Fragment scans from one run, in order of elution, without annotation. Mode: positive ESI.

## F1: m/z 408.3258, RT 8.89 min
1) 408.3250 100
2) 188.1070 14
3) 350.2834 12
4) 268.1677 7
5) 226.1579 7
6) 240.1796 6
7) 366.3128 5
8) 160.1121 3
9) 201.1646 3
10) 351.2891 3
11) 322.2536 2
12) 242.1582 2
13) 123.1206 2
14) 348.2723 2
15) 189.1106 2
16) 352.3866 2
17) 310.2141 2
18) 239.1418 2
19) 109.1001 2
20) 145.0837 2
21) 198.1349 2
22) 172.1055 2
23) 144.0800 2
24) 250.1558 2
25) 267.1806 2
26) 353.3075 2
27) 364.3002 2
28) 326.2839 2
29) 135.1143 2
30) 215.1330 2
31) 227.1567 1
32) 380.3002 1
33) 394.4376 1
34) 228.1445 1
35) 211.1156 1
36) 189.1638 1

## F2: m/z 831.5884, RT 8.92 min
1) 831.5883 100
2) 354.4088 75
3) 184.0745 47
4) 361.2698 39
5) 648.5092 27
6) 707.4950 21
7) 647.5022 16
8) 649.5103 14
9) 219.1772 14
10) 829.5519 13
11) 355.4067 11
12) 146.9817 11
13) 743.4521 10
14) 190.1667 10
15) 305.9763 8
16) 815.5375 8
17) 625.5148 8
18) 368.4285 8
19) 575.4891 8
20) 203.1796 7
21) 368.3361 7
22) 207.9975 7
23) 816.5422 7
24) 298.1574 7
25) 708.5011 7
26) 106.0777 6
27) 147.1152 6
28) 603.5478 6
29) 121.1049 6
30) 467.3369 6
31) 771.4997 6
32) 221.1855 6
33) 407.3452 6
34) 329.1462 5
35) 146.1142 5
36) 291.1523 5

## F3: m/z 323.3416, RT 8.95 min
1) 323.3413 100
2) 282.3062 10
3) 154.1605 7
4) 199.1445 6
5) 109.1039 6
6) 256.2607 6
7) 235.1707 6
8) 224.0546 6
9) 209.0959 5

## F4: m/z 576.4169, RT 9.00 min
1) 363.1726 100
2) 307.1076 36
3) 419.2338 34
4) 364.1725 28
5) 573.5039 19
6) 420.2374 15
7) 475.3063 8
8) 251.0477 8
9) 574.5069 7
10) 151.1484 6
11) 476.3003 5
12) 576.4223 5
13) 300.3171 5
14) 365.1738 5
15) 155.0349 4
16) 165.0962 4
17) 451.1832 4
18) 149.1327 4
19) 299.3029 4
20) 324.2982 4
21) 199.1670 4
22) 101.0720 4
23) 175.1490 4
24) 341.3147 3
25) 573.4363 3
26) 574.4224 3
27) 129.0678 3
28) 308.1098 3
29) 236.0805 3
30) 267.2540 3
31) 265.2528 3
32) 325.2491 3
33) 377.2681 3
34) 519.3104 3
35) 320.1806 3
36) 241.0747 3

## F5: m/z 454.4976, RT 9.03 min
1) 300.3252 100
2) 452.5200 18
3) 301.3326 16
4) 282.3134 6
5) 283.3196 3
6) 187.0358 3

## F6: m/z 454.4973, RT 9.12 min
1) 300.3249 100
2) 301.3303 20
3) 452.5192 10
4) 282.3119 5
5) 187.0388 3

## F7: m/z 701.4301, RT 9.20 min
1) 701.4310 100
2) 184.0725 18
3) 561.5291 2
4) 337.2729 2
5) 355.0666 2
6) 313.2671 1
7) 600.5045 1
8) 317.2135 1
9) 601.5119 1
10) 135.1160 1
11) 161.1339 1
12) 562.5298 1
13) 97.1082 1
14) 561.4869 1
15) 155.0093 1
16) 185.0763 1
17) 603.5308 1
18) 124.9991 1
19) 341.2887 1
20) 185.9938 1
21) 655.5797 1
22) 685.3892 1
23) 318.2082 1
24) 207.0962 1
25) 117.0922 1
26) 96.0917 1
27) 339.2928 1
28) 613.5533 1
29) 179.1431 1
30) 282.2872 1
31) 633.3919 1
32) 388.2526 1
33) 563.5234 1
34) 381.1199 1
35) 699.5734 1
36) 183.2050 1

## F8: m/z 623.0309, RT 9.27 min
1) 540.0057 100
2) 623.0315 88
3) 620.7064 42
4) 477.9885 38
5) 558.0167 36
6) 393.9706 24
7) 475.9921 24
8) 455.9882 22
9) 415.9727 16
10) 413.9757 14
11) 289.9420 9
12) 331.9560 9
13) 541.0078 9
14) 351.9609 9
15) 373.9666 7
16) 457.9841 7
17) 291.9392 5
18) 478.9825 5
19) 287.9500 5
20) 395.9692 5
21) 309.9546 5
22) 300.3226 4
23) 269.9396 4
24) 353.9546 4
25) 559.0182 4
26) 125.9942 4
27) 349.9638 4
28) 204.9751 4
29) 352.9449 4
30) 245.9379 4
31) 333.9498 4
32) 267.9399 3
33) 290.9272 3

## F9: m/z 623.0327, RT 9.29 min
1) 540.0055 100
2) 623.0316 83
3) 620.7067 45
4) 477.9882 37
5) 558.0162 29
6) 475.9932 24
7) 455.9860 22
8) 393.9694 20
9) 413.9780 18
10) 331.9510 15
11) 415.9685 14
12) 541.0082 12
13) 351.9567 11
14) 457.9850 8
15) 289.9417 6
16) 353.9539 5
17) 291.9374 5
18) 391.9722 5
19) 287.9467 5
20) 395.9682 4
21) 269.9384 4
22) 300.3257 4
23) 333.9463 4
24) 373.9595 4
25) 478.9853 4
26) 290.9275 4
27) 125.9922 3
28) 247.9320 3
29) 248.9823 3

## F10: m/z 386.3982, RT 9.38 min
1) 284.3307 100
2) 300.3254 86
3) 282.3183 54
4) 285.3322 28
5) 301.3264 22
6) 283.3202 13
7) 368.3871 11
8) 369.3885 6
9) 368.3423 6
10) 156.1763 4
11) 148.1185 3
12) 167.9915 3
13) 339.3818 3
14) 110.0732 3
15) 134.0625 3
16) 221.1197 3
17) 254.2921 3
18) 268.2989 3
19) 384.4429 3
20) 271.1467 3
21) 284.2542 3
22) 384.2862 3
23) 204.1854 3
24) 227.0167 2
25) 191.1794 2
26) 286.3461 2
27) 152.1309 2
28) 119.0852 2
29) 352.3556 2
30) 147.0978 2
31) 200.1145 2
32) 213.2426 2
33) 324.3652 2

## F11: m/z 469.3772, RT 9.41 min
1) 287.1725 100
2) 467.5381 38
3) 288.1793 38
4) 104.9738 35
5) 466.5358 28
6) 109.1030 18
7) 177.1570 16
8) 163.1480 14
9) 181.1039 13
10) 282.3206 12
11) 203.1784 11
12) 356.3913 11
13) 466.4848 11
14) 352.4023 10
15) 125.0226 10
16) 137.1348 10
17) 310.3066 10
18) 467.3813 10
19) 302.2471 9
20) 191.1809 8
21) 241.1940 8
22) 135.1228 8
23) 226.1617 8
24) 215.1790 8
25) 283.2612 8
26) 319.2662 8
27) 269.2405 8
28) 416.1291 8
29) 175.0517 8
30) 245.2074 8
31) 422.3737 8
32) 427.2338 8
33) 122.9869 7
34) 212.2117 7
35) 227.1821 7
36) 197.1055 7

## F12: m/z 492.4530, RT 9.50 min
1) 363.7893 100
2) 492.4492 94
3) 449.3729 93
4) 224.8963 92
5) 338.3762 91
6) 490.5403 86
7) 490.4866 84
8) 122.0640 83
9) 489.4398 77
10) 103.0544 75
11) 460.4605 74
12) 193.0852 73
13) 397.8050 73
14) 321.2523 72
15) 166.0890 71
16) 380.3832 70
17) 475.1787 70
18) 187.1499 68
19) 416.3915 68
20) 456.3553 67
21) 274.8054 65
22) 284.3390 62
23) 312.3174 62
24) 426.7971 60
25) 249.1031 58
26) 164.0745 57
27) 225.0810 57
28) 100.0737 56

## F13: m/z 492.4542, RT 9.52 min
1) 489.3967 100
2) 123.1246 96
3) 270.3170 62
4) 256.3091 54
5) 147.1181 51
6) 177.1623 50
7) 354.8157 49
8) 318.7976 43
9) 215.1776 42
10) 135.0845 41
11) 167.1058 39
12) 300.3099 39
13) 170.1570 37
14) 253.0302 37
15) 374.3368 36
16) 119.0890 36
17) 428.4170 35
18) 149.1311 35
19) 364.3495 34
20) 336.8045 33
21) 381.2097 33
22) 209.1109 32
23) 284.3220 32
24) 220.1758 31
25) 240.2726 31
26) 490.5231 31
27) 273.8157 31
28) 152.0799 30
29) 287.8017 30
30) 134.0997 30
31) 161.0966 30
32) 309.8087 29
33) 443.3079 29
34) 231.2110 29
35) 397.8348 29
36) 490.1934 29

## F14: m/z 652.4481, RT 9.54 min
1) 495.2651 100
2) 551.3274 55
3) 439.2032 39
4) 496.2687 36
5) 552.3310 21
6) 607.3891 21
7) 440.2070 11
8) 383.1401 11
9) 608.3933 11
10) 497.2697 6
11) 649.7460 5
12) 553.3323 4
13) 650.7428 3
14) 327.0769 3
15) 648.7364 2

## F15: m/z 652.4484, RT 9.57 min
1) 495.2656 100
2) 551.3262 45
3) 496.2666 35
4) 649.7382 31
5) 439.2001 26
6) 607.3905 16
7) 552.3382 12
8) 608.3901 10
9) 650.7525 10
10) 383.1404 9
11) 650.6763 6
12) 495.1941 6
13) 648.7319 5
14) 440.2089 5
15) 424.4186 4
16) 277.1439 4
17) 648.6796 4
18) 175.1400 4
19) 649.6502 3
20) 327.0759 3
21) 497.2741 3
22) 300.3303 3
23) 328.0771 3
24) 650.5532 3
25) 552.2554 3
26) 571.3915 3
27) 195.1833 3
28) 309.3303 3
29) 180.0647 3
30) 609.4851 2
31) 156.0276 2
32) 213.1038 2
33) 284.3022 2
34) 649.4331 2
35) 494.1845 2
36) 592.6814 2

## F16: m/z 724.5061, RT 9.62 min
1) 623.3860 100
2) 511.2591 96
3) 567.3255 82
4) 679.4495 65
5) 624.3889 37
6) 512.2663 32
7) 680.4521 30
8) 568.3250 30
9) 455.2000 23
10) 587.5355 15
11) 681.4627 13
12) 337.2725 12
13) 513.2624 11
14) 335.2544 9
15) 569.3247 8
16) 625.3956 6
17) 685.4384 6
18) 123.1206 5
19) 165.0943 5
20) 339.2892 5
21) 390.2747 5
22) 724.5123 5
23) 583.5052 5
24) 95.0852 5
25) 304.2757 4
26) 338.2784 4
27) 623.3154 4
28) 474.3886 4
29) 206.1893 4
30) 263.2366 4
31) 149.0965 4
32) 495.2729 4
33) 161.1316 3
34) 456.2028 3
35) 307.2967 3
36) 184.0775 3

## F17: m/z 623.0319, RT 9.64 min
1) 540.0051 100
2) 623.0308 92
3) 477.9920 41
4) 558.0171 39
5) 620.7012 25
6) 475.9899 24
7) 455.9873 23
8) 393.9713 21
9) 413.9792 16
10) 331.9533 14
11) 415.9702 12
12) 541.0032 11
13) 289.9432 11
14) 351.9571 11
15) 287.9450 9
16) 353.9556 7
17) 300.3253 6
18) 291.9381 6
19) 457.9825 6
20) 329.9524 5
21) 352.9416 5
22) 311.9475 5
23) 433.9912 5
24) 494.0008 4
25) 478.9865 4
26) 559.0146 4
27) 373.9569 4
28) 309.9585 4
29) 620.6320 4
30) 245.9409 4
31) 395.9591 4

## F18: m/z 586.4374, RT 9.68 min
1) 474.3119 100
2) 418.2498 46
3) 475.3163 33
4) 530.3754 32
5) 362.1878 15
6) 531.3782 11
7) 419.2534 10
8) 586.4391 7
9) 476.3187 5
10) 306.1239 4
11) 363.1893 3
12) 282.1614 2
13) 324.2092 2

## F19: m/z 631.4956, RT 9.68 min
1) 474.3115 100
2) 530.3743 67
3) 586.4365 38
4) 475.3146 29
5) 531.3776 26
6) 418.2494 24
7) 587.4420 15
8) 419.2520 6
9) 362.1881 4
10) 476.3210 4
11) 532.3815 4
12) 588.4453 3

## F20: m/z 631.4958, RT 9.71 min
1) 474.3138 100
2) 530.3760 52
3) 475.3139 37
4) 586.4391 35
5) 418.2465 23
6) 531.3708 17
7) 587.4401 17
8) 419.2563 7
9) 476.3155 6
10) 266.1963 5
11) 629.5469 4
12) 265.1903 3
13) 588.4399 3
14) 97.1042 3
15) 166.0702 3
16) 418.1945 2
17) 145.0482 2
18) 125.0445 2
19) 226.0458 2
20) 363.1821 2
21) 398.2791 2
22) 532.3893 2
23) 591.4628 2
24) 350.2743 2
25) 628.5439 2
26) 282.1501 2
27) 288.1612 2
28) 413.3842 2
29) 375.2859 2
30) 306.1347 2

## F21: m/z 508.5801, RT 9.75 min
1) 508.5797 100
2) 256.3012 2
3) 284.3302 2
4) 341.2687 1
5) 506.5612 1
6) 285.3309 1
7) 257.3035 1

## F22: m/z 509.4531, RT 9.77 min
1) 509.4532 100
2) 341.2675 2
3) 284.3306 2
4) 256.2974 2
5) 342.2662 1

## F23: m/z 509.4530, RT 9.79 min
1) 509.4535 100
2) 341.2663 3
3) 284.3328 2
4) 256.3021 2
5) 285.3326 1
6) 282.2758 1

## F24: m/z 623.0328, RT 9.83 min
1) 620.7037 100
2) 540.0059 93
3) 623.0321 89
4) 558.0161 37
5) 477.9883 37
6) 393.9746 33
7) 300.3231 24
8) 475.9939 18
9) 331.9528 14
10) 541.0105 13
11) 455.9873 13
12) 351.9591 13
13) 457.9851 10
14) 413.9797 10
15) 415.9743 9
16) 478.9873 8
17) 291.9412 8
18) 395.9726 7
19) 269.9396 6
20) 353.9478 5
21) 559.0245 5
22) 391.9704 5
23) 411.9785 4
24) 287.9496 4
25) 274.9335 4
26) 349.9619 4
27) 602.0281 4
28) 289.9435 4
29) 333.9483 4
30) 354.9374 4
31) 560.0295 4
32) 456.9892 3
33) 290.9252 3
34) 329.9551 3

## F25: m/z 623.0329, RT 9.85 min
1) 620.7072 100
2) 540.0041 94
3) 623.0330 83
4) 477.9865 44
5) 558.0159 33
6) 455.9852 23
7) 393.9683 22
8) 475.9941 20
9) 300.3224 16
10) 541.0153 16
11) 331.9521 14
12) 413.9777 13
13) 415.9687 12
14) 478.9893 9
15) 269.9389 9
16) 351.9633 9
17) 289.9442 8
18) 411.9799 7
19) 353.9563 6
20) 329.9572 6
21) 204.9762 6
22) 620.6245 6
23) 287.9452 6
24) 290.9294 6
25) 291.9435 5
26) 247.9329 5
27) 125.9916 5
28) 301.3282 4
29) 245.9386 4
30) 308.9366 4
31) 284.3335 4
32) 350.9475 4
33) 354.9319 4
34) 311.9463 3

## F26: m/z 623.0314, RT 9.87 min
1) 620.7050 100
2) 540.0054 85
3) 623.0290 84
4) 477.9886 37
5) 558.0174 27
6) 300.3250 21
7) 475.9912 19
8) 393.9698 17
9) 413.9737 14
10) 541.0052 14
11) 331.9533 12
12) 415.9723 11
13) 455.9884 9
14) 353.9517 8
15) 351.9576 6
16) 391.9761 6
17) 204.9769 5
18) 621.4261 5
19) 457.9825 5
20) 269.9380 5
21) 289.9366 5
22) 478.9911 5
23) 287.9527 4
24) 301.3247 4
25) 476.9974 4
26) 349.9667 4
27) 395.9584 4
28) 291.9423 4
29) 373.9568 4
30) 620.6251 4
31) 559.0314 4
32) 247.9341 4
33) 619.6868 4
34) 268.9863 4
35) 329.9540 3
36) 168.0014 3

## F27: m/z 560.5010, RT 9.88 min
1) 560.4974 100
2) 557.4536 7
3) 107.0866 5
4) 208.2141 4
5) 207.1393 4
6) 489.4118 4
7) 219.1724 3
8) 220.2114 3
9) 371.2902 3
10) 517.4124 3
11) 462.3952 2
12) 522.3871 2
13) 219.2075 2
14) 200.1983 2
15) 285.3401 2
16) 521.4193 2
17) 217.1531 2
18) 399.2929 2
19) 519.3710 2
20) 335.2050 2
21) 523.3718 2
22) 305.2623 2
23) 137.1334 2
24) 463.3885 2
25) 558.4938 2
26) 185.0973 2
27) 207.1996 2
28) 493.6926 2
29) 145.0720 2
30) 307.1880 2
31) 347.1587 2
32) 547.6898 2

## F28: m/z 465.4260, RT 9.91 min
1) 465.4261 100
2) 311.2858 3
3) 338.3794 2
4) 116.1092 2
5) 284.3323 1
6) 356.3886 1
7) 298.2544 1
8) 325.2685 1
9) 391.2166 1
10) 113.0725 1
11) 243.2230 1
12) 297.2350 1
13) 212.2018 1
14) 297.2051 1
15) 251.0408 1
16) 228.2335 1
17) 300.3229 1
18) 227.1800 1
19) 135.1199 1
20) 121.1016 1
21) 268.2672 1
22) 276.1243 1
23) 435.1868 1
24) 212.2307 1
25) 343.2633 1

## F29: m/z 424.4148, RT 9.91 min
1) 424.4136 100
2) 338.3767 67
3) 352.3552 43
4) 339.3804 29
5) 354.3676 24
6) 172.1708 23
7) 352.4073 16
8) 149.1044 13
9) 383.4054 12
10) 422.4746 12
11) 200.2365 12
12) 284.2956 10
13) 157.1038 10
14) 354.3112 10
15) 109.1030 9
16) 99.1092 9
17) 364.3790 9
18) 370.3580 9
19) 145.9914 8
20) 355.3755 8
21) 382.4099 8
22) 171.1094 8
23) 312.3315 8
24) 422.4206 8
25) 394.4038 8
26) 100.0781 7
27) 324.3615 7
28) 117.0745 7
29) 408.4520 7
30) 231.2070 7
31) 259.0447 7
32) 189.1647 7
33) 408.4109 7
34) 109.0858 7
35) 284.9734 6
36) 253.2599 6

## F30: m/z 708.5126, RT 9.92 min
1) 551.3282 100
2) 495.2648 95
3) 439.2006 57
4) 607.3912 41
5) 496.2726 39
6) 552.3311 39
7) 440.2051 14
8) 184.0718 13
9) 383.1378 13
10) 663.4548 12
11) 608.3837 12
12) 300.3360 11
13) 301.3268 9
14) 705.6026 9
15) 609.4008 8
16) 419.2256 8
17) 441.1974 7
18) 336.3212 6
19) 570.5129 6
20) 551.2322 5
21) 526.4583 5
22) 164.0096 5
23) 349.1609 5
24) 665.4566 5
25) 669.4210 5
26) 553.3054 4
27) 327.2139 4
28) 455.4375 4
29) 553.3447 4
30) 384.1516 4
31) 237.1673 4
32) 497.2652 4
33) 705.4249 4

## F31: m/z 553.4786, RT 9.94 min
1) 553.4791 100
2) 296.3334 37
3) 550.6144 19
4) 551.6306 17
5) 551.5898 13
6) 297.2430 10
7) 267.2663 10
8) 297.3319 7
9) 356.3855 7
10) 268.2723 6
11) 551.4362 4
12) 534.6004 4
13) 535.5875 4
14) 385.2846 4
15) 298.2458 4
16) 301.3257 3
17) 282.3187 3
18) 300.3225 3
19) 509.3772 3
20) 338.3774 3
21) 511.4312 2
22) 95.0859 2
23) 111.0713 2
24) 190.1623 2
25) 328.3501 2
26) 323.2555 2
27) 223.0698 2
28) 534.5715 2
29) 298.3492 2
30) 314.3548 2
31) 530.3953 2
32) 550.4699 2
33) 267.2269 2
34) 315.2665 2
35) 178.1610 2
36) 326.3340 2

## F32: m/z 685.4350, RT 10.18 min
1) 685.4357 100

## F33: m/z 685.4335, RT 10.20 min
1) 685.4339 100

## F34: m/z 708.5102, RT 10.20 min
1) 495.2641 100
2) 551.3273 96
3) 607.3897 75
4) 663.4521 36
5) 552.3318 34
6) 608.3952 30
7) 496.2686 27
8) 439.2014 17
9) 664.4551 16
10) 609.3976 6
11) 553.3311 6
12) 497.2719 4
13) 665.4638 4
14) 440.2047 3
15) 383.1397 3
16) 708.5121 2

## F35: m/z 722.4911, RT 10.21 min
1) 685.4345 100
2) 551.3270 51
3) 495.2648 50
4) 607.3884 34
5) 496.2704 21
6) 552.3315 17
7) 663.4472 16
8) 608.3915 15
9) 439.2030 13
10) 664.4576 8
11) 686.4367 6
12) 609.3894 3
13) 553.3292 3
14) 440.2008 3
15) 497.2731 3
16) 665.4600 2
17) 703.4552 2

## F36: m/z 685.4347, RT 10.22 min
1) 685.4338 100
2) 685.2842 1

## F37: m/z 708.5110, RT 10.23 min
1) 495.2641 100
2) 551.3337 93
3) 607.3950 85
4) 663.4486 62
5) 552.3324 44
6) 608.3973 38
7) 496.2695 38
8) 439.2018 34
9) 664.4560 33
10) 609.3806 9
11) 553.3395 9
12) 607.3198 8
13) 440.1982 8
14) 384.1508 6
15) 239.8117 3
16) 392.9774 3
17) 327.0921 3

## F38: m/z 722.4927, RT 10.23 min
1) 685.4344 100
2) 495.2646 54
3) 551.3283 46
4) 607.3906 37
5) 552.3318 22
6) 496.2683 20
7) 663.4548 17
8) 608.3984 15
9) 439.2009 12
10) 609.4008 6
11) 553.3365 5
12) 664.4552 5
13) 686.4373 5
14) 440.2134 3
15) 497.2758 3
16) 685.3362 3
17) 665.4554 3
18) 383.1414 2

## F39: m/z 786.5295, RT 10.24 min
1) 184.0736 100
2) 124.0876 49
3) 607.3976 17
4) 495.2656 17
5) 551.3237 11
6) 663.4517 11
7) 608.3895 8
8) 125.0866 8
9) 123.0929 8
10) 185.0739 7
11) 496.2785 7
12) 552.3303 6
13) 439.1992 5
14) 125.0013 4
15) 664.4556 4
16) 122.0946 2
17) 497.2794 2
18) 784.5896 2
19) 553.3307 2
20) 186.0780 2

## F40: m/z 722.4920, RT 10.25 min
1) 685.4372 100
2) 495.2660 61
3) 551.3282 53
4) 607.3911 36
5) 552.3331 24
6) 496.2677 17
7) 663.4518 16
8) 439.2048 13
9) 608.3956 12
10) 664.4581 7
11) 686.4394 6
12) 497.2759 5
13) 440.2095 3
14) 609.3973 3
15) 553.3336 2

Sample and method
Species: Trachymyrmex septentrionalis
MS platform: maXis
Method: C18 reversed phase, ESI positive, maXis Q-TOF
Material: ants
Extract: dichloromethane:methanol 2:1
Data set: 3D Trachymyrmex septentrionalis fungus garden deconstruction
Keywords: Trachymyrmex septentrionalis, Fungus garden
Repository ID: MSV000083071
